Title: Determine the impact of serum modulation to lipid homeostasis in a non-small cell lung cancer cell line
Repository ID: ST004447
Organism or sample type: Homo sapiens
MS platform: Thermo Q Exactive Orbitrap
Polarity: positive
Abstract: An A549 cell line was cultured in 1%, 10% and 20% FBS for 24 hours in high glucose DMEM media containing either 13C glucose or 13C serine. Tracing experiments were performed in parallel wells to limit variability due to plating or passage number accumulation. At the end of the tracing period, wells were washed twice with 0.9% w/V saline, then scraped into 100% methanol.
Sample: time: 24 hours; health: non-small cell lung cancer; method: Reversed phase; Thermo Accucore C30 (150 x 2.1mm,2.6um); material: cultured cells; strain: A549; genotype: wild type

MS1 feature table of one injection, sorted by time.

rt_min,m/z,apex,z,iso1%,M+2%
20.65,651.625,4.1e5,1,47,89
20.65,804.695,3.7e5,-,-,-
20.65,316.284,3.6e5,-,-,-
20.65,630.564,2.5e5,1,43,-
20.65,632.571,2.1e5,1,45,93
20.65,633.635,2.1e5,-,-,-
20.65,558.545,2.0e5,-,-,-
20.65,655.638,2.0e5,-,-,-
20.65,313.274,2.0e5,-,-,-
20.65,628.557,1.9e5,-,-,-
20.65,624.544,1.7e5,1,60,83
20.65,635.643,1.4e5,-,-,-
20.65,654.573,1.3e5,1,58,-
20.65,636.584,1.3e5,-,-,-
20.65,324.310,1.2e5,-,-,-
20.65,322.304,1.1e5,-,-,-
20.65,627.555,1.1e5,-,-,-
20.65,564.566,1.0e5,-,-,-
20.66,625.609,7.7e5,1,45,-
20.66,648.553,6.8e5,1,41,-
20.66,619.527,6.7e5,1,37,13
20.66,622.538,4.4e5,1,45,-
20.66,645.543,1.7e5,-,-,-
20.66,661.538,1.2e5,-,-,-
20.66,657.645,1.2e5,-,-,-
20.66,652.566,1.1e5,1,54,-
20.66,632.633,1.1e5,-,-,-
20.67,656.582,9.5e5,1,44,20
20.67,640.587,5.3e5,1,47,32
20.67,649.618,3.6e5,1,43,-
20.67,342.299,3.2e5,-,-,-
20.67,341.305,3.1e5,1,19,-
20.67,647.611,2.9e5,1,54,-
20.67,608.561,2.8e5,1,45,-
20.67,650.560,2.6e5,-,-,-
20.67,537.572,2.6e5,1,41,-
20.67,994.329,2.5e5,1,83,72
20.67,582.545,2.1e5,1,49,-
20.67,590.571,1.2e5,-,-,-
20.67,610.568,1.1e5,-,-,-
